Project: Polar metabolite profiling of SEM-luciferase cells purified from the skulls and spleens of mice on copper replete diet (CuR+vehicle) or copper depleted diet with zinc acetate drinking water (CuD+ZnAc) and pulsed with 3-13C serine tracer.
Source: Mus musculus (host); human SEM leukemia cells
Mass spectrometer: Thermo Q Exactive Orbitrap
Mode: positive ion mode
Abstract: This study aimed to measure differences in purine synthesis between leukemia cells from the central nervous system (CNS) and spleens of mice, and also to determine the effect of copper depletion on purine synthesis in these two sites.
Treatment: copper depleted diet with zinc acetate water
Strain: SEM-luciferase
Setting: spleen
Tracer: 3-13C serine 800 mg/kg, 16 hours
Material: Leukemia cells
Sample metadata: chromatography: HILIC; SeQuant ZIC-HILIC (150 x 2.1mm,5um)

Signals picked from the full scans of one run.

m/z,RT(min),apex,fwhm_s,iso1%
305.145,5.59,1.3e5,53,-
168.076,5.59,1.3e5,38,-
131.085,5.59,1.1e5,30,-
120.069,5.59,9.0e4,9,-
142.122,5.61,9.9e4,30,-
123.080,5.61,7.0e4,23,-
164.106,5.62,8.2e4,9,-
165.017,5.62,6.4e4,9,-
215.136,5.66,7.8e4,13,-
119.083,5.70,1.3e5,27,-
260.178,5.70,7.8e4,13,-
134.117,5.72,2.6e5,19,-
185.164,5.72,1.8e5,24,-
146.117,5.74,4.3e5,13,-
846.875,5.74,1.0e5,15,-
282.110,5.74,7.5e4,7,-
149.116,5.74,7.0e4,15,-
429.264,5.74,6.7e4,8,-
146.153,5.74,6.5e4,10,-
448.951,5.74,6.4e4,6,-
545.996,5.76,8.5e4,9,-
191.163,5.76,7.0e4,27,-
256.221,5.76,6.9e4,15,-
160.180,5.76,6.7e4,13,-
486.325,5.76,6.7e4,6,-
98.096,5.76,6.1e4,22,-
146.080,5.78,7.8e4,22,-
118.122,5.80,1.7e5,34,-
123.096,5.80,1.5e5,27,-
319.050,5.80,9.0e4,9,-
164.006,5.80,8.2e4,13,-
324.275,5.80,7.5e4,20,-
118.090,5.82,1.6e5,27,-
156.101,5.82,8.9e4,50,-
84.063,5.82,7.7e4,20,-
338.143,5.82,7.0e4,8,-
135.101,5.82,6.8e4,16,-
116.065,5.84,2.2e5,12,-
118.082,5.84,1.1e5,10,-
186.112,5.84,6.8e4,9,-
408.346,5.84,6.2e4,12,-
119.016,5.86,1.5e5,38,-
242.218,5.86,1.4e5,25,-
174.127,5.86,1.3e5,66,-
198.112,5.86,6.7e4,15,-
214.088,5.86,6.4e4,12,-
128.143,5.88,3.4e5,14,-
166.107,5.88,2.3e5,20,-
126.054,5.88,8.9e4,25,-
831.879,5.88,8.0e4,15,-
846.412,5.88,7.9e4,19,-
548.194,5.88,7.0e4,22,-
123.116,5.88,6.4e4,17,-
496.909,5.89,8.4e4,28,-
378.950,5.89,8.3e4,5,-
244.082,5.89,7.0e4,19,-
118.122,5.91,3.0e5,21,-
500.341,5.91,2.4e5,13,-
73.084,5.91,1.0e5,21,-
812.946,5.91,7.2e4,6,-
116.066,5.93,4.1e5,10,-
261.123,5.93,2.1e5,57,-
764.542,5.93,1.5e5,12,58
150.091,5.93,1.0e5,8,-
101.107,5.93,1.0e5,9,-
269.099,5.93,8.9e4,6,-
630.015,5.93,8.1e4,20,-
131.085,5.95,9.2e4,8,-
441.921,5.95,8.9e4,22,-
678.445,5.95,7.6e4,13,-
571.427,5.95,7.6e4,13,-
165.050,5.95,6.8e4,13,-
852.860,5.97,4.8e5,20,43
199.000,5.97,1.2e5,17,-
228.083,5.97,8.0e4,9,-
271.067,5.97,5.9e4,12,-
858.868,5.99,1.5e5,23,-
456.891,5.99,1.3e5,22,-
212.116,5.99,1.2e5,7,-
214.226,5.99,9.3e4,17,-
393.271,5.99,7.9e4,27,-
391.333,5.99,7.5e4,24,-
347.042,6.01,1.7e5,14,-
513.052,6.01,1.5e5,23,-
122.088,6.01,1.3e5,10,-
347.092,6.01,1.1e5,6,-
766.500,6.01,1.0e5,34,-
160.180,6.01,9.6e4,10,-
316.209,6.01,8.0e4,15,-
126.127,6.01,6.6e4,5,-
226.119,6.03,6.3e5,13,-
784.928,6.03,1.5e5,7,-
457.294,6.03,9.2e4,9,-
144.138,6.03,8.9e4,28,-
305.129,6.03,7.9e4,13,-
404.097,6.05,1.7e5,12,-
806.909,6.07,3.2e5,10,40
176.127,6.07,2.8e5,15,-
257.071,6.09,5.3e5,14,-
388.967,6.09,2.1e5,9,-
238.070,6.09,2.1e5,8,-
258.101,6.09,1.9e5,10,-
187.107,6.09,1.5e5,9,-
424.085,6.09,1.3e5,10,-
172.060,6.09,1.2e5,8,-
429.039,6.09,1.2e5,5,-
328.991,6.09,9.3e4,52,-
217.115,6.11,2.7e5,12,-
167.081,6.11,2.2e5,29,-
273.064,6.11,2.0e5,10,-
261.137,6.11,1.9e5,10,-
158.044,6.11,1.2e5,8,-
168.068,6.13,5.3e5,14,-
786.133,6.13,5.2e5,13,33
194.047,6.13,5.1e5,14,-
366.986,6.13,4.3e5,13,-
116.076,6.13,3.1e5,16,-
190.107,6.13,2.8e5,18,-
182.047,6.13,2.6e5,12,-
347.081,6.13,2.5e5,15,-
311.025,6.13,2.3e5,13,-
189.123,6.13,2.1e5,16,-
233.061,6.13,1.8e5,13,-
283.123,6.13,1.8e5,13,-
192.086,6.13,1.7e5,17,-
401.048,6.13,1.4e5,8,-
329.034,6.13,1.3e5,10,-
537.970,6.14,7.4e5,12,30
230.182,6.14,5.0e5,26,-
206.100,6.14,4.6e5,9,-
157.060,6.14,3.7e5,12,-
478.145,6.14,3.5e5,8,42
155.010,6.14,3.4e5,12,-
410.946,6.14,3.2e5,7,-
244.088,6.14,3.1e5,13,-
303.071,6.14,2.9e5,18,-
363.075,6.14,2.8e5,9,-
203.102,6.14,2.1e5,30,-
345.064,6.14,1.8e5,12,-
390.100,6.14,1.8e5,15,-
276.062,6.14,1.6e5,15,-
773.323,6.14,1.6e5,10,-
159.076,6.14,1.5e5,13,-
184.059,6.14,1.5e5,25,-
382.323,6.14,1.4e5,60,-
326.994,6.14,1.0e5,67,-
121.081,6.16,6.8e5,23,-
289.063,6.16,6.4e5,18,-
75.075,6.16,6.3e5,24,-
229.150,6.16,5.4e5,20,-
480.086,6.16,4.4e5,8,-
485.041,6.16,4.0e5,9,-
778.485,6.16,3.5e5,16,53
442.074,6.16,3.5e5,9,-
501.360,6.16,2.8e5,17,-
462.066,6.16,2.5e5,14,-
380.136,6.16,2.2e5,7,-
203.065,6.16,1.9e5,23,-
187.071,6.16,1.9e5,8,-
115.050,6.16,1.7e5,32,-
357.064,6.16,1.6e5,12,-
359.237,6.16,1.6e5,18,-
158.080,6.16,1.2e5,31,-
217.079,6.16,1.2e5,16,-
119.085,6.16,1.2e5,27,-
126.054,6.16,1.1e5,9,-
114.066,6.16,1.1e5,8,-
216.193,6.16,1.1e5,12,-
121.068,6.18,3.8e5,32,-
322.119,6.18,3.7e5,21,-
814.431,6.18,3.6e5,37,71
343.243,6.18,2.2e5,40,-
327.018,6.18,2.0e5,15,-
785.556,6.18,1.5e5,30,-
85.028,6.18,1.4e5,15,-
356.151,6.18,1.3e5,36,-
157.133,6.18,1.1e5,80,-
164.006,6.18,1.1e5,9,-
219.016,6.20,1.6e5,29,-
171.089,6.20,1.5e5,12,-
181.049,6.20,1.2e5,8,-
290.231,6.20,1.1e5,61,-
357.198,6.20,1.1e5,40,-
263.080,6.22,4.6e5,15,-
499.037,6.22,3.8e5,16,-
251.179,6.22,2.3e5,77,-
233.910,6.22,1.6e5,22,-
577.060,6.22,1.5e5,13,-
383.118,6.22,1.5e5,20,-
144.157,6.22,1.4e5,22,-
343.279,6.22,1.2e5,16,-
173.055,6.24,7.6e5,28,-
118.065,6.24,5.1e5,17,-
183.028,6.24,4.9e5,16,-
555.079,6.24,4.7e5,16,-
185.044,6.24,2.6e5,20,-
260.069,6.24,2.5e5,28,-
752.526,6.24,2.4e5,43,63
300.057,6.24,2.0e5,20,-
157.096,6.24,1.7e5,31,-
